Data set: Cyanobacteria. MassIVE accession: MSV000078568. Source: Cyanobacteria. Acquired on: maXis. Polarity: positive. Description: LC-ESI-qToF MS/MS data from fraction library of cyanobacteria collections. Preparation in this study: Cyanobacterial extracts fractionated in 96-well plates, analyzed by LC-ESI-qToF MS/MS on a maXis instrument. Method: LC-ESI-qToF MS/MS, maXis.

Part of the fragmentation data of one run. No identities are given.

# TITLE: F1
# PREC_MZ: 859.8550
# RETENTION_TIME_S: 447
|| Ion m/z || Int. ||
|| 857.467 || 100 ||
|| 315.103 || 42 ||
|| 299.069 || 38 ||
|| 301.088 || 36 ||
|| 715.365 || 33 ||
|| 223.093 || 33 ||
|| 273.148 || 31 ||
|| 408.170 || 30 ||
|| 773.401 || 29 ||
|| 536.249 || 29 ||
|| 439.278 || 29 ||
|| 468.190 || 29 ||
|| 470.199 || 28 ||
|| 594.288 || 27 ||
|| 772.392 || 27 ||
|| 763.193 || 26 ||
|| 561.241 || 26 ||
|| 519.219 || 26 ||
$$$$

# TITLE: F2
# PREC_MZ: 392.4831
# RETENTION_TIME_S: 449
|| Ion m/z || Int. ||
|| 250.178 || 100 ||
|| 374.300 || 97 ||
|| 221.177 || 93 ||
|| 222.180 || 79 ||
|| 236.157 || 66 ||
|| 375.303 || 40 ||
|| 220.166 || 34 ||
|| 264.188 || 30 ||
|| 238.177 || 29 ||
|| 251.183 || 28 ||
|| 122.056 || 28 ||
|| 177.127 || 28 ||
|| 390.264 || 27 ||
|| 164.105 || 25 ||
|| 113.118 || 24 ||
|| 277.194 || 24 ||
|| 237.164 || 22 ||
|| 290.211 || 22 ||
$$$$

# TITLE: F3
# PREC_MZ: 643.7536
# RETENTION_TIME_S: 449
|| Ion m/z || Int. ||
|| 356.228 || 100 ||
|| 127.039 || 95 ||
|| 327.245 || 88 ||
|| 299.209 || 85 ||
|| 147.118 || 79 ||
|| 221.159 || 79 ||
|| 121.030 || 72 ||
|| 460.212 || 72 ||
|| 413.280 || 68 ||
|| 370.179 || 67 ||
|| 119.085 || 65 ||
|| 387.788 || 65 ||
|| 495.186 || 65 ||
|| 222.164 || 64 ||
|| 287.197 || 64 ||
|| 491.116 || 64 ||
|| 171.119 || 63 ||
|| 471.849 || 63 ||
$$$$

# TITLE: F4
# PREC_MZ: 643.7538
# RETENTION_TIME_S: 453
|| Ion m/z || Int. ||
|| 641.267 || 100 ||
|| 541.249 || 54 ||
|| 495.240 || 46 ||
|| 309.187 || 36 ||
|| 169.046 || 34 ||
|| 229.164 || 33 ||
|| 273.856 || 33 ||
|| 629.733 || 33 ||
|| 386.262 || 32 ||
|| 341.240 || 32 ||
|| 175.131 || 31 ||
|| 232.078 || 31 ||
|| 343.865 || 31 ||
|| 230.848 || 30 ||
|| 264.098 || 30 ||
|| 271.074 || 30 ||
|| 436.203 || 30 ||
|| 479.323 || 30 ||
$$$$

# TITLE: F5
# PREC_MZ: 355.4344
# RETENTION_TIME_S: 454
|| Ion m/z || Int. ||
|| 331.305 || 100 ||
|| 336.299 || 96 ||
|| 337.296 || 86 ||
|| 279.201 || 79 ||
|| 288.923 || 73 ||
|| 353.318 || 56 ||
|| 142.155 || 55 ||
|| 315.676 || 55 ||
|| 153.149 || 54 ||
|| 157.182 || 48 ||
|| 141.129 || 47 ||
|| 100.073 || 46 ||
|| 174.210 || 46 ||
|| 316.199 || 46 ||
|| 129.091 || 44 ||
|| 214.178 || 44 ||
|| 264.137 || 41 ||
|| 239.031 || 40 ||
$$$$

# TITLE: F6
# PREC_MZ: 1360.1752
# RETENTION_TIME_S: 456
|| Ion m/z || Int. ||
|| 643.257 || 100 ||
|| 281.111 || 91 ||
|| 911.390 || 68 ||
|| 1169.510 || 65 ||
|| 912.012 || 62 ||
|| 158.966 || 59 ||
|| 815.321 || 59 ||
|| 825.339 || 59 ||
|| 623.214 || 56 ||
|| 399.259 || 54 ||
|| 693.236 || 54 ||
|| 827.354 || 54 ||
|| 1337.121 || 54 ||
|| 253.132 || 53 ||
|| 396.235 || 53 ||
|| 327.155 || 52 ||
|| 795.023 || 52 ||
|| 797.432 || 52 ||
$$$$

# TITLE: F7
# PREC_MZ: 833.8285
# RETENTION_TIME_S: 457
|| Ion m/z || Int. ||
|| 513.194 || 100 ||
|| 745.377 || 79 ||
|| 315.106 || 51 ||
|| 705.347 || 42 ||
|| 316.111 || 39 ||
|| 467.151 || 38 ||
|| 607.306 || 34 ||
|| 301.093 || 34 ||
|| 467.183 || 33 ||
|| 553.232 || 33 ||
|| 577.230 || 31 ||
|| 495.223 || 31 ||
|| 371.131 || 30 ||
|| 831.456 || 29 ||
|| 525.196 || 28 ||
|| 665.307 || 28 ||
|| 395.128 || 28 ||
|| 647.314 || 28 ||
$$$$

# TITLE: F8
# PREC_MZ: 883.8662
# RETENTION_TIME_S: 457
|| Ion m/z || Int. ||
|| 685.354 || 100 ||
|| 527.211 || 83 ||
|| 315.102 || 74 ||
|| 797.403 || 72 ||
|| 383.131 || 62 ||
|| 543.289 || 60 ||
|| 850.489 || 58 ||
|| 511.216 || 46 ||
|| 539.219 || 46 ||
|| 699.341 || 45 ||
|| 329.113 || 44 ||
|| 483.211 || 44 ||
|| 717.344 || 44 ||
|| 544.296 || 43 ||
|| 686.363 || 43 ||
|| 509.199 || 42 ||
|| 757.373 || 41 ||
|| 535.274 || 39 ||
$$$$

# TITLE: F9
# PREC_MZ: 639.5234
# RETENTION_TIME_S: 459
|| Ion m/z || Int. ||
|| 552.238 || 100 ||
|| 503.210 || 66 ||
|| 504.210 || 47 ||
|| 553.245 || 39 ||
|| 521.225 || 39 ||
|| 493.225 || 35 ||
|| 621.285 || 33 ||
|| 611.248 || 33 ||
|| 615.780 || 29 ||
|| 211.250 || 28 ||
|| 446.217 || 28 ||
|| 249.150 || 27 ||
|| 221.133 || 26 ||
|| 618.836 || 24 ||
|| 109.098 || 23 ||
|| 110.972 || 23 ||
|| 255.074 || 23 ||
|| 410.196 || 23 ||
$$$$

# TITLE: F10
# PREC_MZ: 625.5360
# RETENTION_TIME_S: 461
|| Ion m/z || Int. ||
|| 533.213 || 100 ||
|| 517.237 || 97 ||
|| 553.247 || 88 ||
|| 487.202 || 83 ||
|| 622.365 || 80 ||
|| 477.226 || 77 ||
|| 506.211 || 77 ||
|| 562.203 || 74 ||
|| 462.213 || 73 ||
|| 488.181 || 69 ||
|| 608.252 || 69 ||
|| 374.299 || 67 ||
|| 488.214 || 67 ||
|| 517.203 || 67 ||
|| 391.189 || 66 ||
|| 217.051 || 64 ||
|| 489.229 || 64 ||
|| 223.069 || 63 ||
$$$$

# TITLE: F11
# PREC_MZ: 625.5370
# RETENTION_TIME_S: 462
|| Ion m/z || Int. ||
|| 477.192 || 100 ||
|| 533.216 || 99 ||
|| 623.392 || 99 ||
|| 496.235 || 88 ||
|| 561.216 || 80 ||
|| 562.216 || 79 ||
|| 505.222 || 77 ||
|| 607.246 || 69 ||
|| 278.163 || 67 ||
|| 623.356 || 66 ||
|| 554.240 || 62 ||
|| 478.188 || 61 ||
|| 563.218 || 61 ||
|| 395.178 || 60 ||
|| 392.182 || 59 ||
|| 552.239 || 59 ||
|| 520.198 || 55 ||
|| 579.258 || 53 ||
$$$$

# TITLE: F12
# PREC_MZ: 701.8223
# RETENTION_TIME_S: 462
|| Ion m/z || Int. ||
|| 374.303 || 100 ||
|| 133.099 || 79 ||
|| 539.282 || 65 ||
|| 495.350 || 54 ||
|| 481.363 || 49 ||
|| 543.328 || 48 ||
|| 296.102 || 47 ||
|| 410.329 || 46 ||
|| 294.113 || 45 ||
|| 698.405 || 45 ||
|| 347.202 || 44 ||
|| 203.139 || 43 ||
|| 272.149 || 43 ||
|| 289.216 || 43 ||
|| 326.213 || 43 ||
|| 618.905 || 43 ||
|| 122.063 || 42 ||
|| 197.093 || 42 ||
$$$$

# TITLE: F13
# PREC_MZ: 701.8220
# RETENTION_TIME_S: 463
|| Ion m/z || Int. ||
|| 371.252 || 100 ||
|| 374.303 || 64 ||
|| 284.179 || 54 ||
|| 699.432 || 52 ||
|| 430.922 || 51 ||
|| 525.709 || 51 ||
|| 229.113 || 50 ||
|| 357.236 || 50 ||
|| 687.606 || 50 ||
|| 253.186 || 49 ||
|| 261.196 || 47 ||
|| 441.250 || 47 ||
|| 453.777 || 47 ||
|| 498.895 || 46 ||
|| 347.117 || 45 ||
|| 149.096 || 44 ||
|| 228.172 || 43 ||
|| 385.215 || 43 ||
$$$$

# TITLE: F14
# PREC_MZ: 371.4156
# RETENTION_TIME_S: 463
|| Ion m/z || Int. ||
|| 309.222 || 100 ||
|| 104.073 || 98 ||
|| 124.074 || 95 ||
|| 297.683 || 87 ||
|| 309.173 || 85 ||
|| 149.099 || 84 ||
|| 299.233 || 84 ||
|| 352.704 || 80 ||
|| 156.139 || 79 ||
|| 239.047 || 79 ||
|| 257.137 || 77 ||
|| 339.701 || 77 ||
|| 123.008 || 75 ||
|| 348.263 || 69 ||
|| 369.220 || 69 ||
|| 361.192 || 67 ||
|| 369.376 || 67 ||
|| 369.422 || 67 ||
$$$$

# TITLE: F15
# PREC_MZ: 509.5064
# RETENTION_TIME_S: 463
|| Ion m/z || Int. ||
|| 507.273 || 100 ||
|| 254.137 || 58 ||
|| 270.121 || 58 ||
|| 270.241 || 56 ||
|| 462.726 || 56 ||
|| 105.034 || 55 ||
|| 271.084 || 55 ||
|| 287.091 || 55 ||
|| 470.353 || 55 ||
|| 433.717 || 54 ||
|| 131.083 || 53 ||
|| 152.075 || 50 ||
|| 358.934 || 50 ||
|| 271.247 || 48 ||
|| 338.148 || 48 ||
|| 363.305 || 48 ||
|| 311.149 || 47 ||
|| 317.216 || 46 ||
$$$$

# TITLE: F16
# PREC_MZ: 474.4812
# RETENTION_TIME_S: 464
|| Ion m/z || Int. ||
|| 444.785 || 100 ||
|| 283.174 || 97 ||
|| 266.097 || 95 ||
|| 213.164 || 93 ||
|| 229.204 || 85 ||
|| 403.685 || 83 ||
|| 168.082 || 81 ||
|| 471.313 || 81 ||
|| 239.240 || 80 ||
|| 387.178 || 80 ||
|| 442.342 || 80 ||
|| 229.056 || 78 ||
|| 303.129 || 78 ||
|| 398.004 || 78 ||
|| 425.189 || 78 ||
|| 270.979 || 76 ||
|| 416.361 || 75 ||
|| 248.086 || 73 ||
$$$$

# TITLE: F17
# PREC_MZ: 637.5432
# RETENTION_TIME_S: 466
|| Ion m/z || Int. ||
|| 545.221 || 100 ||
|| 619.259 || 59 ||
|| 500.212 || 56 ||
|| 555.214 || 44 ||
|| 473.203 || 41 ||
|| 490.198 || 41 ||
|| 573.215 || 39 ||
|| 529.213 || 38 ||
|| 546.216 || 38 ||
|| 529.232 || 34 ||
|| 556.215 || 34 ||
|| 565.249 || 31 ||
|| 536.240 || 30 ||
|| 491.123 || 29 ||
|| 357.187 || 28 ||
|| 517.227 || 27 ||
|| 532.281 || 27 ||
|| 505.222 || 27 ||
$$$$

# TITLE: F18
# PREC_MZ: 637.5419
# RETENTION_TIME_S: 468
|| Ion m/z || Int. ||
|| 545.217 || 100 ||
|| 499.211 || 42 ||
|| 635.213 || 42 ||
|| 536.235 || 41 ||
|| 546.220 || 40 ||
|| 369.303 || 38 ||
|| 535.232 || 38 ||
|| 574.221 || 37 ||
|| 311.227 || 36 ||
|| 619.253 || 35 ||
|| 463.208 || 34 ||
|| 489.185 || 34 ||
|| 491.198 || 34 ||
|| 517.235 || 30 ||
|| 477.326 || 29 ||
|| 487.209 || 29 ||
|| 500.209 || 28 ||
|| 620.277 || 28 ||
$$$$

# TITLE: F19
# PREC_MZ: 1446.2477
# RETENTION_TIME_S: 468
|| Ion m/z || Int. ||
|| 708.212 || 100 ||
|| 637.257 || 97 ||
|| 729.289 || 97 ||
|| 992.163 || 74 ||
|| 601.222 || 71 ||
|| 195.065 || 69 ||
|| 163.110 || 68 ||
|| 402.227 || 68 ||
|| 1169.514 || 68 ||
|| 413.171 || 66 ||
|| 453.192 || 66 ||
|| 158.999 || 65 ||
|| 258.153 || 65 ||
|| 480.355 || 65 ||
|| 825.444 || 65 ||
|| 252.231 || 63 ||
|| 1444.580 || 63 ||
|| 776.983 || 62 ||
$$$$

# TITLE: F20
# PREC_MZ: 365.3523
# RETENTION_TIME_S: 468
|| Ion m/z || Int. ||
|| 325.215 || 100 ||
|| 158.966 || 62 ||
|| 240.961 || 59 ||
|| 201.108 || 57 ||
|| 217.019 || 55 ||
|| 319.115 || 53 ||
|| 107.083 || 48 ||
|| 149.021 || 45 ||
|| 225.077 || 45 ||
|| 296.202 || 45 ||
|| 241.879 || 44 ||
|| 363.142 || 44 ||
|| 145.100 || 43 ||
|| 349.278 || 43 ||
|| 297.103 || 41 ||
|| 319.196 || 41 ||
|| 176.989 || 40 ||
|| 291.270 || 40 ||
$$$$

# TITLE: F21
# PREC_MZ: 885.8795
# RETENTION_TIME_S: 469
|| Ion m/z || Int. ||
|| 883.482 || 100 ||
|| 315.112 || 34 ||
|| 511.180 || 23 ||
|| 512.180 || 21 ||
|| 687.355 || 20 ||
|| 718.349 || 20 ||
|| 699.358 || 19 ||
|| 549.264 || 18 ||
|| 158.964 || 15 ||
|| 686.364 || 15 ||
|| 441.166 || 14 ||
|| 373.109 || 14 ||
|| 685.355 || 13 ||
|| 849.475 || 12 ||
|| 575.254 || 12 ||
|| 607.279 || 12 ||
|| 241.125 || 12 ||
|| 316.104 || 12 ||
$$$$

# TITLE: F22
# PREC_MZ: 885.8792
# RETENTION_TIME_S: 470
|| Ion m/z || Int. ||
|| 883.483 || 100 ||
|| 511.174 || 41 ||
|| 685.366 || 17 ||
|| 883.565 || 16 ||
|| 757.388 || 15 ||
|| 443.192 || 15 ||
|| 445.227 || 15 ||
|| 589.284 || 14 ||
|| 543.290 || 14 ||
|| 647.305 || 14 ||
|| 671.303 || 13 ||
|| 782.421 || 13 ||
|| 687.372 || 12 ||
|| 512.180 || 12 ||
|| 495.218 || 12 ||
|| 575.278 || 12 ||
|| 719.340 || 12 ||
|| 347.184 || 11 ||
$$$$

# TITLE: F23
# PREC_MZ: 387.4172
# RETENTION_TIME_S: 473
|| Ion m/z || Int. ||
|| 258.158 || 100 ||
|| 299.160 || 84 ||
|| 217.119 || 46 ||
|| 259.161 || 21 ||
|| 300.164 || 18 ||
|| 369.237 || 16 ||
|| 221.113 || 14 ||
|| 181.082 || 10 ||
|| 218.124 || 10 ||
|| 275.161 || 9 ||
|| 316.170 || 9 ||
|| 290.142 || 8 ||
|| 287.162 || 7 ||
|| 167.064 || 7 ||
|| 385.230 || 7 ||
|| 385.298 || 7 ||
|| 273.144 || 7 ||
|| 301.164 || 7 ||
$$$$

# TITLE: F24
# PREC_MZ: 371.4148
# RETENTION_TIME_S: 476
|| Ion m/z || Int. ||
|| 369.292 || 100 ||
|| 347.748 || 53 ||
|| 194.033 || 52 ||
|| 206.197 || 51 ||
|| 355.083 || 47 ||
|| 119.085 || 46 ||
|| 159.087 || 45 ||
|| 161.091 || 45 ||
|| 183.848 || 45 ||
|| 170.114 || 44 ||
|| 200.024 || 44 ||
|| 333.183 || 44 ||
|| 251.218 || 43 ||
|| 157.095 || 42 ||
|| 181.104 || 41 ||
|| 191.915 || 41 ||
|| 264.115 || 41 ||
|| 325.217 || 41 ||
$$$$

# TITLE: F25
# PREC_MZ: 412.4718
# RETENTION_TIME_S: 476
|| Ion m/z || Int. ||
|| 376.319 || 100 ||
|| 377.318 || 39 ||
|| 155.093 || 13 ||
|| 393.316 || 13 ||
|| 299.199 || 13 ||
|| 199.149 || 11 ||
|| 278.891 || 11 ||
|| 210.012 || 11 ||
|| 269.119 || 10 ||
|| 206.126 || 10 ||
|| 361.776 || 10 ||
|| 196.990 || 10 ||
|| 286.149 || 10 ||
|| 237.168 || 9 ||
|| 294.219 || 9 ||
|| 156.035 || 9 ||
|| 172.116 || 9 ||
|| 309.208 || 9 ||
$$$$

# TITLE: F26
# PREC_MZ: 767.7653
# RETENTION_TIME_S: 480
|| Ion m/z || Int. ||
|| 353.265 || 100 ||
|| 765.467 || 62 ||
|| 765.413 || 54 ||
|| 321.174 || 39 ||
|| 309.241 || 38 ||
|| 545.314 || 38 ||
|| 389.190 || 38 ||
|| 158.997 || 37 ||
|| 221.190 || 36 ||
|| 463.194 || 36 ||
|| 167.042 || 34 ||
|| 277.173 || 34 ||
|| 429.221 || 34 ||
|| 545.400 || 33 ||
|| 256.093 || 33 ||
|| 440.324 || 33 ||
|| 326.167 || 32 ||
|| 622.446 || 32 ||
$$$$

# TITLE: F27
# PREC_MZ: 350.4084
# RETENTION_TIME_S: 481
|| Ion m/z || Int. ||
|| 331.278 || 100 ||
|| 348.259 || 63 ||
|| 302.216 || 58 ||
|| 313.284 || 52 ||
|| 112.025 || 44 ||
|| 327.271 || 42 ||
|| 308.701 || 40 ||
|| 173.134 || 32 ||
|| 231.139 || 32 ||
|| 195.137 || 32 ||
|| 307.294 || 32 ||
|| 139.109 || 30 ||
|| 219.179 || 30 ||
|| 280.262 || 30 ||
|| 131.000 || 30 ||
|| 316.246 || 30 ||
|| 109.096 || 29 ||
|| 205.155 || 29 ||
$$$$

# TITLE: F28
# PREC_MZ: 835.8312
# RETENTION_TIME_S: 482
|| Ion m/z || Int. ||
|| 833.465 || 100 ||
|| 327.156 || 84 ||
|| 315.102 || 42 ||
|| 631.327 || 28 ||
|| 621.325 || 26 ||
|| 733.385 || 26 ||
|| 632.324 || 24 ||
|| 674.355 || 23 ||
|| 673.352 || 23 ||
|| 491.260 || 22 ||
|| 373.184 || 22 ||
|| 633.316 || 21 ||
|| 447.273 || 19 ||
|| 539.214 || 18 ||
|| 801.481 || 18 ||
|| 607.269 || 17 ||
|| 319.145 || 16 ||
|| 429.219 || 15 ||
$$$$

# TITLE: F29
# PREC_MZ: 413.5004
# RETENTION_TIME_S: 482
|| Ion m/z || Int. ||
|| 376.317 || 100 ||
|| 411.326 || 64 ||
|| 205.081 || 42 ||
|| 295.187 || 38 ||
|| 173.135 || 32 ||
|| 143.988 || 29 ||
|| 223.055 || 27 ||
|| 243.240 || 27 ||
|| 261.113 || 27 ||
|| 237.137 || 26 ||
|| 107.087 || 25 ||
|| 375.309 || 24 ||
|| 411.711 || 24 ||
|| 311.258 || 24 ||
|| 368.952 || 24 ||
|| 393.313 || 24 ||
|| 326.976 || 23 ||
|| 330.218 || 23 ||
$$$$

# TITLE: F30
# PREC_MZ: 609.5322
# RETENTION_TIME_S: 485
|| Ion m/z || Int. ||
|| 550.257 || 100 ||
|| 559.230 || 68 ||
|| 531.235 || 59 ||
|| 476.219 || 55 ||
|| 515.239 || 51 ||
|| 475.210 || 47 ||
|| 591.262 || 46 ||
|| 532.237 || 43 ||
|| 477.226 || 40 ||
|| 503.249 || 37 ||
|| 549.249 || 37 ||
|| 485.234 || 34 ||
|| 504.245 || 31 ||
|| 592.269 || 30 ||
|| 499.211 || 29 ||
|| 522.226 || 29 ||
|| 479.234 || 28 ||
|| 460.218 || 28 ||
$$$$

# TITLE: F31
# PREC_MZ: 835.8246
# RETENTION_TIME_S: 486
|| Ion m/z || Int. ||
|| 327.156 || 100 ||
|| 833.473 || 37 ||
|| 631.319 || 33 ||
|| 328.162 || 31 ||
|| 632.326 || 27 ||
|| 733.393 || 16 ||
|| 687.389 || 16 ||
|| 471.200 || 15 ||
|| 253.156 || 14 ||
|| 734.386 || 14 ||
|| 415.283 || 13 ||
|| 634.333 || 12 ||
|| 673.354 || 12 ||
|| 621.332 || 12 ||
|| 751.410 || 12 ||
|| 472.193 || 11 ||
|| 715.472 || 11 ||
|| 597.296 || 9 ||
$$$$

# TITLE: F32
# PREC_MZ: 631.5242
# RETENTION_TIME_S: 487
|| Ion m/z || Int. ||
|| 537.225 || 100 ||
|| 599.217 || 87 ||
|| 581.219 || 64 ||
|| 572.238 || 57 ||
|| 583.228 || 52 ||
|| 288.924 || 51 ||
|| 592.442 || 49 ||
|| 610.328 || 49 ||
|| 491.242 || 49 ||
|| 613.225 || 47 ||
|| 571.228 || 44 ||
|| 154.053 || 43 ||
|| 562.366 || 42 ||
|| 151.079 || 40 ||
|| 279.107 || 39 ||
|| 610.466 || 38 ||
|| 214.124 || 37 ||
|| 121.030 || 36 ||
$$$$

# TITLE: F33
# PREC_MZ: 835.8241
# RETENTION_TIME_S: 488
|| Ion m/z || Int. ||
|| 327.157 || 100 ||
|| 833.464 || 53 ||
|| 328.160 || 35 ||
|| 631.330 || 33 ||
|| 733.406 || 29 ||
|| 383.195 || 26 ||
|| 734.390 || 25 ||
|| 397.188 || 24 ||
|| 750.403 || 23 ||
|| 301.091 || 22 ||
|| 459.258 || 22 ||
|| 517.307 || 22 ||
|| 621.321 || 22 ||
|| 274.188 || 20 ||
|| 429.130 || 19 ||
|| 316.108 || 18 ||
|| 657.432 || 18 ||
|| 626.298 || 17 ||
$$$$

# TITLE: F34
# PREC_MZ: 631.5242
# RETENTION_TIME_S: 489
|| Ion m/z || Int. ||
|| 587.261 || 100 ||
|| 581.210 || 88 ||
|| 454.344 || 74 ||
|| 582.207 || 70 ||
|| 245.152 || 69 ||
|| 336.128 || 65 ||
|| 335.249 || 64 ||
|| 555.222 || 61 ||
|| 628.329 || 61 ||
|| 556.254 || 60 ||
|| 537.218 || 59 ||
|| 279.160 || 57 ||
|| 613.231 || 56 ||
|| 514.248 || 55 ||
|| 609.260 || 55 ||
|| 610.466 || 55 ||
|| 628.397 || 54 ||
|| 444.219 || 53 ||
$$$$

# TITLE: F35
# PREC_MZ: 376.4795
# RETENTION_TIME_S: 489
|| Ion m/z || Int. ||
|| 374.298 || 100 ||
|| 276.265 || 56 ||
|| 117.068 || 52 ||
|| 334.707 || 51 ||
|| 318.742 || 45 ||
|| 319.136 || 40 ||
|| 374.246 || 40 ||
|| 319.225 || 38 ||
|| 251.174 || 37 ||
|| 298.690 || 35 ||
|| 307.224 || 35 ||
|| 226.953 || 33 ||
|| 99.021 || 32 ||
|| 308.914 || 31 ||
|| 314.881 || 31 ||
|| 340.223 || 31 ||
|| 370.203 || 31 ||
|| 262.017 || 31 ||
$$$$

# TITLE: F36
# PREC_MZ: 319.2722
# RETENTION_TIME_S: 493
|| Ion m/z || Int. ||
|| 250.110 || 100 ||
|| 266.122 || 64 ||
|| 280.119 || 50 ||
|| 264.105 || 36 ||
|| 294.116 || 18 ||
|| 287.127 || 17 ||
|| 251.111 || 12 ||
|| 273.114 || 12 ||
|| 265.107 || 11 ||
|| 229.107 || 11 ||
|| 236.097 || 11 ||
|| 236.110 || 10 ||
|| 278.103 || 9 ||
|| 243.105 || 9 ||
|| 272.121 || 9 ||
|| 228.098 || 8 ||
|| 242.113 || 8 ||
|| 222.078 || 8 ||
$$$$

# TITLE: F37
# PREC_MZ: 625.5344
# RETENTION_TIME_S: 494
|| Ion m/z || Int. ||
|| 538.257 || 100 ||
|| 539.258 || 69 ||
|| 565.244 || 64 ||
|| 566.247 || 56 ||
|| 503.243 || 53 ||
|| 493.258 || 51 ||
|| 521.254 || 51 ||
|| 494.270 || 51 ||
|| 465.228 || 48 ||
|| 466.234 || 45 ||
|| 537.245 || 40 ||
|| 492.214 || 36 ||
|| 452.215 || 32 ||
|| 451.212 || 32 ||
|| 522.256 || 28 ||
|| 467.233 || 26 ||
|| 547.231 || 26 ||
|| 581.267 || 26 ||
$$$$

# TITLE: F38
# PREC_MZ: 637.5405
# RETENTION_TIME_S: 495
|| Ion m/z || Int. ||
|| 546.225 || 100 ||
|| 550.220 || 98 ||
|| 547.228 || 52 ||
|| 551.221 || 52 ||
|| 577.240 || 29 ||
|| 505.259 || 29 ||
|| 519.236 || 27 ||
|| 518.230 || 24 ||
|| 474.237 || 16 ||
|| 522.224 || 15 ||
|| 552.220 || 14 ||
|| 523.231 || 14 ||
|| 579.240 || 12 ||
|| 545.219 || 12 ||
|| 459.221 || 11 ||
|| 506.263 || 10 ||
|| 578.243 || 9 ||
|| 491.235 || 9 ||
$$$$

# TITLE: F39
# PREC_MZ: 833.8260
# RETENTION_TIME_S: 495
|| Ion m/z || Int. ||
|| 327.156 || 100 ||
|| 631.330 || 42 ||
|| 733.399 || 27 ||
|| 673.390 || 22 ||
|| 687.374 || 20 ||
|| 328.159 || 19 ||
|| 633.332 || 19 ||
|| 673.351 || 19 ||
|| 635.338 || 17 ||
|| 373.111 || 17 ||
|| 201.038 || 16 ||
|| 632.328 || 15 ||
|| 315.101 || 15 ||
|| 634.327 || 15 ||
|| 688.369 || 15 ||
|| 519.300 || 14 ||
|| 799.478 || 14 ||
|| 364.271 || 13 ||
$$$$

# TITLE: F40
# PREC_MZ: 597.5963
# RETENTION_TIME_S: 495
|| Ion m/z || Int. ||
|| 285.137 || 100 ||
|| 107.878 || 97 ||
|| 175.110 || 93 ||
|| 357.200 || 87 ||
|| 199.102 || 83 ||
|| 207.116 || 83 ||
|| 414.310 || 82 ||
|| 448.238 || 82 ||
|| 510.358 || 82 ||
|| 163.113 || 80 ||
|| 492.279 || 78 ||
|| 420.714 || 77 ||
|| 356.181 || 75 ||
|| 478.161 || 73 ||
|| 242.918 || 72 ||
|| 280.082 || 72 ||
|| 282.897 || 72 ||
|| 338.083 || 72 ||
$$$$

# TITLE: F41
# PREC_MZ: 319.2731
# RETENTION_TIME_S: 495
|| Ion m/z || Int. ||
|| 250.108 || 100 ||
|| 264.107 || 59 ||
|| 280.120 || 52 ||
|| 266.123 || 48 ||
|| 243.100 || 21 ||
|| 294.116 || 19 ||
|| 236.109 || 13 ||
|| 287.127 || 12 ||
|| 271.116 || 12 ||
|| 281.119 || 12 ||
|| 273.112 || 10 ||
|| 228.079 || 10 ||
|| 251.115 || 10 ||
|| 288.130 || 10 ||
|| 237.106 || 9 ||
|| 259.115 || 9 ||
|| 278.102 || 9 ||
|| 303.120 || 9 ||
$$$$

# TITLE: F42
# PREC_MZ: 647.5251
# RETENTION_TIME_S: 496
|| Ion m/z || Int. ||
|| 543.236 || 100 ||
|| 521.255 || 74 ||
|| 603.251 || 70 ||
|| 544.254 || 50 ||
|| 515.240 || 50 ||
|| 603.288 || 49 ||
|| 516.237 || 46 ||
|| 645.466 || 41 ||
|| 559.224 || 38 ||
|| 499.242 || 34 ||
|| 253.080 || 31 ||
|| 645.402 || 30 ||
|| 571.219 || 27 ||
|| 572.234 || 27 ||
|| 518.604 || 26 ||
|| 647.526 || 26 ||
|| 604.241 || 26 ||
|| 443.216 || 25 ||
$$$$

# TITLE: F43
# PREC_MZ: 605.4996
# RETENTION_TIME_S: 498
|| Ion m/z || Int. ||
|| 501.227 || 100 ||
|| 502.225 || 79 ||
|| 531.195 || 77 ||
|| 500.221 || 67 ||
|| 603.413 || 65 ||
|| 529.226 || 64 ||
|| 531.244 || 61 ||
|| 545.224 || 49 ||
|| 499.201 || 47 ||
|| 324.195 || 44 ||
|| 522.227 || 44 ||
|| 603.223 || 41 ||
|| 530.226 || 39 ||
|| 486.206 || 37 ||
|| 518.235 || 36 ||
|| 536.178 || 36 ||
|| 559.237 || 35 ||
|| 159.064 || 33 ||
$$$$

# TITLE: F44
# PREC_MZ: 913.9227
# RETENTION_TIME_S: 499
|| Ion m/z || Int. ||
|| 825.435 || 100 ||
|| 655.307 || 88 ||
|| 737.348 || 87 ||
|| 631.308 || 81 ||
|| 911.517 || 56 ||
|| 807.433 || 49 ||
|| 738.350 || 47 ||
|| 826.449 || 36 ||
|| 447.196 || 36 ||
|| 713.341 || 36 ||
|| 489.206 || 35 ||
|| 537.224 || 33 ||
|| 657.356 || 32 ||
|| 705.378 || 31 ||
|| 315.106 || 30 ||
|| 659.309 || 29 ||
|| 727.363 || 29 ||
|| 143.087 || 28 ||
$$$$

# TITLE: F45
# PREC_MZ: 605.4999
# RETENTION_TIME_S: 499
|| Ion m/z || Int. ||
|| 603.222 || 100 ||
|| 529.227 || 61 ||
|| 501.227 || 42 ||
|| 500.219 || 29 ||
|| 530.218 || 25 ||
|| 477.224 || 24 ||
|| 522.220 || 23 ||
|| 550.205 || 23 ||
|| 476.246 || 23 ||
|| 502.241 || 21 ||
|| 447.236 || 20 ||
|| 531.222 || 20 ||
|| 483.224 || 20 ||
|| 484.188 || 17 ||
|| 528.208 || 17 ||
|| 603.876 || 17 ||
|| 603.408 || 16 ||
|| 602.432 || 16 ||
$$$$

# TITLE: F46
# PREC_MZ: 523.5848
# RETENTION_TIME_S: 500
|| Ion m/z || Int. ||
|| 141.026 || 100 ||
|| 481.319 || 94 ||
|| 506.492 || 91 ||
|| 121.107 || 88 ||
|| 237.089 || 88 ||
|| 491.308 || 88 ||
|| 265.268 || 87 ||
|| 313.281 || 87 ||
|| 211.088 || 84 ||
|| 420.032 || 82 ||
|| 415.250 || 70 ||
|| 195.001 || 69 ||
|| 457.205 || 69 ||
|| 245.128 || 66 ||
|| 133.099 || 64 ||
|| 305.911 || 64 ||
|| 411.835 || 64 ||
|| 481.268 || 64 ||
$$$$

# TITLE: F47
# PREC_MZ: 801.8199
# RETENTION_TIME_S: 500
|| Ion m/z || Int. ||
|| 799.461 || 100 ||
|| 301.092 || 23 ||
|| 741.423 || 21 ||
|| 519.302 || 16 ||
|| 671.342 || 16 ||
|| 517.276 || 15 ||
|| 672.348 || 15 ||
|| 491.257 || 13 ||
|| 659.378 || 12 ||
|| 386.189 || 11 ||
|| 729.413 || 10 ||
|| 783.473 || 10 ||
|| 576.291 || 9 ||
|| 525.281 || 9 ||
|| 185.040 || 9 ||
|| 673.405 || 8 ||
|| 492.262 || 8 ||
|| 674.397 || 8 ||
$$$$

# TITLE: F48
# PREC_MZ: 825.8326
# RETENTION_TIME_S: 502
|| Ion m/z || Int. ||
|| 779.436 || 100 ||
|| 517.275 || 60 ||
|| 697.390 || 60 ||
|| 780.445 || 50 ||
|| 617.301 || 42 ||
|| 738.429 || 39 ||
|| 698.398 || 38 ||
|| 383.172 || 24 ||
|| 765.424 || 21 ||
|| 503.376 || 21 ||
|| 808.475 || 20 ||
|| 807.457 || 20 ||
|| 315.108 || 19 ||
|| 650.430 || 19 ||
|| 689.380 || 18 ||
|| 822.524 || 18 ||
|| 301.085 || 18 ||
|| 767.431 || 17 ||
$$$$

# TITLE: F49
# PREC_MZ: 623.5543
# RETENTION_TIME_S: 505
|| Ion m/z || Int. ||
|| 551.261 || 100 ||
|| 550.255 || 73 ||
|| 531.240 || 69 ||
|| 559.234 || 59 ||
|| 605.275 || 50 ||
|| 504.247 || 41 ||
|| 515.244 || 40 ||
|| 485.231 || 37 ||
|| 503.244 || 35 ||
|| 549.248 || 32 ||
|| 477.228 || 31 ||
|| 560.233 || 29 ||
|| 476.220 || 29 ||
|| 552.264 || 26 ||
|| 606.279 || 26 ||
|| 532.241 || 24 ||
|| 516.252 || 20 ||
|| 499.214 || 20 ||
$$$$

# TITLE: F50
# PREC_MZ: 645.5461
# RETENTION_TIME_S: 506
|| Ion m/z || Int. ||
|| 581.208 || 100 ||
|| 537.227 || 60 ||
|| 574.249 || 41 ||
|| 555.227 || 37 ||
|| 507.237 || 32 ||
|| 538.227 || 28 ||
|| 582.216 || 28 ||
|| 552.123 || 27 ||
|| 510.166 || 26 ||
|| 572.238 || 26 ||
|| 203.092 || 26 ||
|| 344.259 || 26 ||
|| 301.217 || 25 ||
|| 499.254 || 25 ||
|| 554.216 || 24 ||
|| 638.843 || 24 ||
|| 643.286 || 23 ||
|| 396.245 || 23 ||
$$$$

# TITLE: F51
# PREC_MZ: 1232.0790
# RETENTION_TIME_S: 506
|| Ion m/z || Int. ||
|| 623.287 || 100 ||
|| 609.272 || 84 ||
|| 624.289 || 51 ||
|| 610.276 || 31 ||
|| 625.292 || 9 ||
|| 611.278 || 9 ||
|| 631.256 || 8 ||
|| 605.271 || 6 ||
|| 606.277 || 5 ||
|| 591.265 || 4 ||
|| 612.284 || 3 ||
|| 626.292 || 3 ||
|| 608.247 || 3 ||
|| 623.374 || 3 ||
|| 555.249 || 3 ||
|| 613.245 || 2 ||
|| 503.245 || 2 ||
|| 592.251 || 2 ||
$$$$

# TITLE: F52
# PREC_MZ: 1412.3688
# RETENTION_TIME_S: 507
|| Ion m/z || Int. ||
|| 609.270 || 100 ||
|| 610.273 || 38 ||
|| 611.274 || 18 ||
|| 623.290 || 8 ||
|| 612.286 || 6 ||
|| 807.456 || 5 ||
|| 799.456 || 5 ||
|| 712.480 || 4 ||
|| 913.512 || 4 ||
|| 726.308 || 4 ||
|| 99.888 || 4 ||
|| 607.810 || 4 ||
|| 597.172 || 4 ||
|| 226.956 || 4 ||
|| 354.131 || 4 ||
|| 608.895 || 4 ||
|| 787.496 || 4 ||
|| 632.236 || 3 ||
$$$$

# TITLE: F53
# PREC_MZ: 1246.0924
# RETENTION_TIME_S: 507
|| Ion m/z || Int. ||
|| 623.285 || 100 ||
|| 609.270 || 53 ||
|| 624.290 || 48 ||
|| 610.269 || 21 ||
|| 631.255 || 20 ||
|| 625.298 || 18 ||
|| 632.255 || 12 ||
|| 557.239 || 8 ||
|| 1243.702 || 8 ||
|| 591.268 || 8 ||
|| 611.275 || 8 ||
|| 606.282 || 7 ||
|| 636.255 || 7 ||
|| 645.264 || 7 ||
|| 718.499 || 7 ||
|| 226.969 || 6 ||
|| 233.086 || 6 ||
|| 293.058 || 6 ||
$$$$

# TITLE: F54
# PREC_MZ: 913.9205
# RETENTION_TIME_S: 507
|| Ion m/z || Int. ||
|| 553.258 || 100 ||
|| 911.516 || 69 ||
|| 554.261 || 54 ||
|| 591.273 || 46 ||
|| 615.308 || 44 ||
|| 825.445 || 43 ||
|| 377.206 || 37 ||
|| 569.249 || 33 ||
|| 673.321 || 33 ||
|| 561.298 || 33 ||
|| 697.321 || 33 ||
|| 767.427 || 32 ||
|| 570.243 || 31 ||
|| 243.083 || 29 ||
|| 315.105 || 29 ||
|| 519.218 || 29 ||
|| 577.291 || 29 ||
|| 661.886 || 27 ||
$$$$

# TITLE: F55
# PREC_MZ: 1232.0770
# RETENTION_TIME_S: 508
|| Ion m/z || Int. ||
|| 623.285 || 100 ||
|| 609.268 || 77 ||
|| 624.288 || 43 ||
|| 610.273 || 41 ||
|| 631.251 || 17 ||
|| 611.276 || 17 ||
|| 605.275 || 11 ||
|| 625.285 || 8 ||
|| 609.352 || 6 ||
|| 113.096 || 6 ||
|| 283.296 || 6 ||
|| 189.167 || 6 ||
|| 1142.629 || 6 ||
|| 133.097 || 5 ||
|| 345.198 || 5 ||
|| 234.163 || 5 ||
|| 1000.757 || 5 ||
|| 735.443 || 5 ||
$$$$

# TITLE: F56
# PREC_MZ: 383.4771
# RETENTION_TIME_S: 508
|| Ion m/z || Int. ||
|| 381.396 || 100 ||
|| 229.070 || 82 ||
|| 221.093 || 80 ||
|| 323.236 || 80 ||
|| 352.246 || 79 ||
|| 199.159 || 74 ||
|| 273.094 || 74 ||
|| 305.102 || 73 ||
|| 264.074 || 71 ||
|| 255.919 || 68 ||
|| 321.178 || 67 ||
|| 333.112 || 67 ||
|| 350.318 || 65 ||
|| 363.308 || 61 ||
|| 159.113 || 59 ||
|| 226.960 || 59 ||
|| 331.205 || 59 ||
|| 258.088 || 56 ||
$$$$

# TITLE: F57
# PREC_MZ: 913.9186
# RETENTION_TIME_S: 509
|| Ion m/z || Int. ||
|| 697.325 || 100 ||
|| 673.314 || 85 ||
|| 553.256 || 78 ||
|| 785.403 || 70 ||
|| 554.256 || 68 ||
|| 911.512 || 56 ||
|| 685.334 || 44 ||
|| 450.189 || 43 ||
|| 699.342 || 43 ||
|| 315.103 || 42 ||
|| 591.280 || 42 ||
|| 271.129 || 40 ||
|| 768.410 || 40 ||
|| 767.399 || 37 ||
|| 786.405 || 37 ||
|| 615.283 || 36 ||
|| 449.173 || 33 ||
|| 697.772 || 33 ||
$$$$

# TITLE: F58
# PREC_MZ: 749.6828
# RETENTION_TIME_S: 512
|| Ion m/z || Int. ||
|| 489.205 || 100 ||
|| 711.375 || 58 ||
|| 313.106 || 39 ||
|| 746.562 || 36 ||
|| 332.115 || 36 ||
|| 271.091 || 30 ||
|| 393.218 || 28 ||
|| 205.088 || 25 ||
|| 339.026 || 22 ||
|| 610.282 || 22 ||
|| 745.363 || 22 ||
|| 247.058 || 21 ||
|| 247.127 || 21 ||
|| 345.135 || 21 ||
|| 688.383 || 21 ||
|| 276.092 || 21 ||
|| 449.286 || 20 ||
|| 245.113 || 20 ||
$$$$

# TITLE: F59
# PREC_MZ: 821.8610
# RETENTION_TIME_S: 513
|| Ion m/z || Int. ||
|| 725.387 || 100 ||
|| 699.373 || 98 ||
|| 563.281 || 78 ||
|| 517.280 || 72 ||
|| 807.463 || 60 ||
|| 739.393 || 59 ||
|| 618.327 || 57 ||
|| 415.151 || 56 ||
|| 243.082 || 51 ||
|| 423.169 || 50 ||
|| 726.383 || 50 ||
|| 491.266 || 47 ||
|| 675.369 || 46 ||
|| 819.475 || 46 ||
|| 589.291 || 45 ||
|| 543.288 || 42 ||
|| 315.104 || 39 ||
|| 617.326 || 39 ||
$$$$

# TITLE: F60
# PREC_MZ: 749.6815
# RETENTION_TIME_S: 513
|| Ion m/z || Int. ||
|| 489.208 || 100 ||
|| 429.188 || 83 ||
|| 259.091 || 44 ||
|| 289.068 || 43 ||
|| 157.104 || 39 ||
|| 215.067 || 39 ||
|| 491.222 || 39 ||
|| 177.086 || 37 ||
|| 584.446 || 34 ||
|| 690.343 || 34 ||
|| 327.116 || 32 ||
|| 747.460 || 31 ||
|| 155.073 || 30 ||
|| 175.077 || 30 ||
|| 192.044 || 30 ||
|| 226.958 || 29 ||
|| 613.242 || 29 ||
|| 472.196 || 28 ||
$$$$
